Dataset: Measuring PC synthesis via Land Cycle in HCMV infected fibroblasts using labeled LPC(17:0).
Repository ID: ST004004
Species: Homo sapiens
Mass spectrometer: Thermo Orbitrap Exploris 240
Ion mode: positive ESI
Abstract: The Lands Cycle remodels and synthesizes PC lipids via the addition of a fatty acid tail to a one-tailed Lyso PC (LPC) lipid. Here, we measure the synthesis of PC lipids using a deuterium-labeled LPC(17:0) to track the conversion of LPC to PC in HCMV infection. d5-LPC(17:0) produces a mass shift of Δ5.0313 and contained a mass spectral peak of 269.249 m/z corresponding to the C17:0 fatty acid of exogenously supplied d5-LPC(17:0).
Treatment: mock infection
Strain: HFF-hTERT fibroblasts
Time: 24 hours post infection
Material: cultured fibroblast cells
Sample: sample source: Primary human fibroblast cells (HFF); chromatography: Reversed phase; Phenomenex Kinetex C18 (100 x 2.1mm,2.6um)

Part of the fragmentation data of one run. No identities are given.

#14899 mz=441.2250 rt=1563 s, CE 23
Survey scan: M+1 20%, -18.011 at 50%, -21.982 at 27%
441.2244, 100; 306.1007, 5; 106.0320, 5; 439.2454, 5; 106.0447, 4; 65.0089, 4; 110.9597, 4; 105.9525, 4

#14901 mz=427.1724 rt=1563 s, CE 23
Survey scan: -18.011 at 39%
427.1744, 100; 84.8850, 21; 64.9870, 19; 84.8882, 18; 265.3181, 18; 121.0470, 17; 135.9725, 17

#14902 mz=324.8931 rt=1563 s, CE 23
122.4738, 100; 74.4392, 98; 60.5674, 94; 87.4700, 92; 76.6040, 91; 92.7866, 89; 77.1457, 84; 178.4433, 83; 203.1545, 79

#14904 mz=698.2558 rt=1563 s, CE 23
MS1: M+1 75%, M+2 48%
295.1038, 100; 369.1219, 85; 239.0953, 49; 390.9167, 34; 154.8566, 33; 274.9188, 33; 450.3760, 32; 188.2206, 30; 113.0181, 30; 262.1170, 29

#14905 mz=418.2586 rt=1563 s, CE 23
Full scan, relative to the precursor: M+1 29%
125.0948, 100; 56.0616, 98; 85.0404, 94; 62.0855, 94; 91.9673, 86; 119.9900, 82; 262.1122, 82; 88.9710, 80

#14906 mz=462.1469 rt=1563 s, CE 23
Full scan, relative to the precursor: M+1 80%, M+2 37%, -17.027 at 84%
124.0629, 100; 199.0395, 90; 277.2964, 82; 128.9279, 80

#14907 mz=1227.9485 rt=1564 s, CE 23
200.1202, 100; 524.8829, 97; 200.0929, 83; 130.8825, 80

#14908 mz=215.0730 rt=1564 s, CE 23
215.0721, 100; 204.9337, 82; 186.9230, 73; 84.9599, 69; 87.9026, 32; 167.1599, 31

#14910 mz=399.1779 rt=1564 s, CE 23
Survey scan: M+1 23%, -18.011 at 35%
399.1779, 100; 146.9516, 3; 124.8970, 2; 151.0005, 2; 130.8950, 2

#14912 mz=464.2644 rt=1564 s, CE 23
92.5424, 100; 226.9490, 100; 62.9767, 98; 244.2209, 97; 69.2415, 96; 108.3135, 94; 142.8013, 92; 140.4761, 91; 70.2545, 88; 68.5793, 86

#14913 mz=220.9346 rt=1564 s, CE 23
90.9764, 100; 132.8165, 23; 75.4224, 21; 108.1694, 21; 128.6567, 20; 76.6358, 20; 139.2003, 18; 146.7307, 18; 139.2080, 18

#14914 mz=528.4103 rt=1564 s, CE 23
254.8863, 100; 186.7760, 95; 195.1152, 92; 56.9905, 91; 239.9786, 88

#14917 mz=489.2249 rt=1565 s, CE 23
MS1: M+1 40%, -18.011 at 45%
489.2253, 100; 116.0906, 9; 283.2081, 8; 70.9167, 8; 67.9536, 8; 235.7961, 7

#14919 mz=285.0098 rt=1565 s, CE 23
81.9953, 100; 64.9704, 99; 173.9319, 91; 110.0606, 90; 52.9243, 86

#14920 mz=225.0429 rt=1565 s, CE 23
225.0435, 100; 211.0423, 48; 141.8535, 45; 217.7878, 40

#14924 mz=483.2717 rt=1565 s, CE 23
168.4175, 100; 477.2121, 93; 193.7324, 84; 353.1004, 82; 208.7627, 81

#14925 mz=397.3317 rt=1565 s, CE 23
397.3304, 100; 184.8538, 76; 169.9841, 66; 65.9248, 64; 70.0663, 64; 117.9035, 59; 163.9794, 57; 229.1239, 56; 258.2897, 55; 92.8828, 51

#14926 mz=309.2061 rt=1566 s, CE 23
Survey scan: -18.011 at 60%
114.4874, 100; 132.3314, 98; 84.6510, 94; 67.0106, 92; 305.6153, 92; 50.0916, 89; 118.5823, 89; 156.6941, 89; 70.7573, 88; 58.3106, 83; 121.0992, 76

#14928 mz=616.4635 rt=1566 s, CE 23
501.5694, 100; 595.6310, 99; 162.9980, 91; 571.0473, 90; 503.2047, 87; 264.0668, 82

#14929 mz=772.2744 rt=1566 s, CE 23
172.3996, 100; 178.1408, 99; 269.3995, 98; 167.8667, 89; 101.4911, 85

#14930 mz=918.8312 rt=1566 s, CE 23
193.5385, 100; 333.3407, 99; 186.5249, 94; 203.7449, 93; 541.8553, 92; 241.7085, 92; 237.0109, 91; 177.3829, 90

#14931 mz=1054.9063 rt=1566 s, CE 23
528.6882, 100; 418.9489, 96; 600.0014, 94; 564.2512, 94; 440.4065, 92; 624.7576, 89; 128.9893, 88; 385.1306, 87; 801.9777, 87

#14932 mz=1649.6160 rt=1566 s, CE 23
749.7336, 100; 457.8986, 84; 290.5520, 83; 761.0668, 83; 316.0828, 79; 687.8011, 79; 193.1793, 78; 238.7866, 77; 151.0235, 75

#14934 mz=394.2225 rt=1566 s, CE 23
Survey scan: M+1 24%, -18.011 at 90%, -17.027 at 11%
242.8698, 100; 213.1815, 98; 88.0186, 94; 195.7735, 92

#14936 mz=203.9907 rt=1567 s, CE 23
203.9908, 100; 88.9781, 22; 46.0437, 20

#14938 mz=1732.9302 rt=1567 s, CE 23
935.5656, 100; 1225.6382, 100; 247.9912, 95; 245.0901, 94; 1076.6145, 93; 255.8047, 90; 248.7126, 89; 215.3904, 88; 232.3809, 86; 345.8022, 84

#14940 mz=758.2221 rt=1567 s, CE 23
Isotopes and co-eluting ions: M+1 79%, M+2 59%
299.0617, 100; 429.0883, 57; 503.1075, 52; 415.0364, 44; 355.0697, 44; 281.0505, 29; 359.0276, 28; 239.0954, 14; 341.0190, 10; 149.0451, 8; 221.0845, 8; 225.0433, 7; 295.1048, 6; 167.0558, 6; 758.2244, 5; 80.9479, 5; 440.4090, 4; 344.9762, 4; 90.9766, 4

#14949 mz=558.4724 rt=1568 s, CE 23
232.0535, 100; 173.9311, 99; 113.0031, 99; 276.7591, 93; 65.8982, 93

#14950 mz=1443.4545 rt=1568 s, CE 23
715.1631, 100; 930.7634, 97; 701.5416, 89; 598.1431, 86; 708.5309, 82; 690.6160, 77; 183.8709, 77; 434.9753, 74; 399.8841, 71

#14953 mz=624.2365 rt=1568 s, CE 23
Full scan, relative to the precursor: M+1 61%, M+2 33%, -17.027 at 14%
239.0965, 100; 507.6516, 74; 454.4627, 70; 371.9638, 69; 79.0428, 67; 118.0205, 64; 90.0688, 58

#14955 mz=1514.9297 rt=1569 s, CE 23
1069.2455, 100; 1157.8511, 98; 522.0098, 98; 283.1311, 97; 831.0589, 89; 1401.0673, 88; 978.2211, 85; 203.0701, 83; 370.3637, 78; 154.3788, 75

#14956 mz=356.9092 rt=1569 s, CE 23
287.0074, 100; 320.3141, 33; 296.3035, 31; 101.0213, 30; 218.8275, 29

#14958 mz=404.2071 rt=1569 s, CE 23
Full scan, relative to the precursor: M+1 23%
110.2043, 100; 213.8222, 100; 97.6225, 98; 386.9103, 96; 58.2588, 82; 50.2153, 81

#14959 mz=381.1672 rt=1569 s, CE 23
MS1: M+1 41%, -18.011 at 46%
381.1675, 100; 282.7416, 7; 181.0191, 6; 165.9251, 6

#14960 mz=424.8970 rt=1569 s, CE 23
285.0660, 100; 53.0445, 93; 154.9062, 93; 197.0173, 91; 126.1140, 89; 147.9482, 89

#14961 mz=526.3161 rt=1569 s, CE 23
178.9747, 100; 116.9892, 98; 398.1245, 98; 506.0196, 95; 415.1514, 86; 136.0351, 83; 482.7132, 79

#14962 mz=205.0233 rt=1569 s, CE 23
205.0233, 100; 88.9781, 16; 199.8123, 11; 78.9156, 10

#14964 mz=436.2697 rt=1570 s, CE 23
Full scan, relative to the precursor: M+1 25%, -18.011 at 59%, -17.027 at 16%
79.0552, 100; 323.9895, 90; 333.7458, 89; 171.1054, 80; 95.0087, 76; 179.8897, 72

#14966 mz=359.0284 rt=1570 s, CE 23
105.4994, 100; 181.4015, 99; 101.3068, 99; 109.5843, 98; 104.4601, 91; 103.1557, 90; 128.5793, 89; 238.8864, 87

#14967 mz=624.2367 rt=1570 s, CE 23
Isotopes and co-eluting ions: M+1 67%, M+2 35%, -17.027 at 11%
461.8426, 100; 70.0229, 95; 619.6434, 95; 445.0927, 91; 89.1052, 88

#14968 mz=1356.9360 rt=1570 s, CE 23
856.8467, 100; 653.6087, 93; 401.2943, 93; 982.1656, 90; 172.8749, 88

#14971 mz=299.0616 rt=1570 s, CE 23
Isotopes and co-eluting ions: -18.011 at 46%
225.1273, 100; 206.1954, 82; 191.2353, 80; 281.0515, 75; 88.0631, 73; 73.9165, 72

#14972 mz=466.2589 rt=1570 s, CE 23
86.0715, 100; 318.6693, 95; 350.9247, 93; 444.4780, 87; 174.8937, 83

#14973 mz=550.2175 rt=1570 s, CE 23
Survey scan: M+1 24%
470.1956, 100; 435.1178, 88; 323.2432, 87; 116.1580, 87; 354.6919, 84; 159.8980, 84; 298.9520, 83; 426.0143, 82; 251.8816, 81

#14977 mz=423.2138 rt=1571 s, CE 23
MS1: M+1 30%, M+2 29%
423.2137, 100; 346.0873, 9; 174.0973, 8; 200.7755, 8; 283.1540, 8

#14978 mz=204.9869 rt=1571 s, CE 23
204.9869, 100; 88.9781, 20; 121.9533, 9; 50.0104, 9

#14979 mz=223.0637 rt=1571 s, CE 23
223.0636, 100; 215.0557, 16; 138.9509, 13; 162.0885, 13; 61.0791, 12; 59.8947, 12

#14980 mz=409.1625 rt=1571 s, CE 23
409.1615, 100; 396.3169, 25; 227.1168, 21; 76.9850, 21; 192.9929, 20; 106.0298, 20; 92.9910, 19; 334.9426, 19; 102.9910, 18

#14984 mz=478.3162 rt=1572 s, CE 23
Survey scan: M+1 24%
113.8595, 100; 256.2068, 89; 273.0083, 84; 239.8272, 84; 217.7740, 83

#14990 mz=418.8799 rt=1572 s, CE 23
182.9883, 100; 235.8763, 77; 60.9972, 77; 53.9615, 75

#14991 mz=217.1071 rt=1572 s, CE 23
217.1061, 100; 155.0703, 37; 169.0111, 23; 80.0956, 23; 90.0492, 22
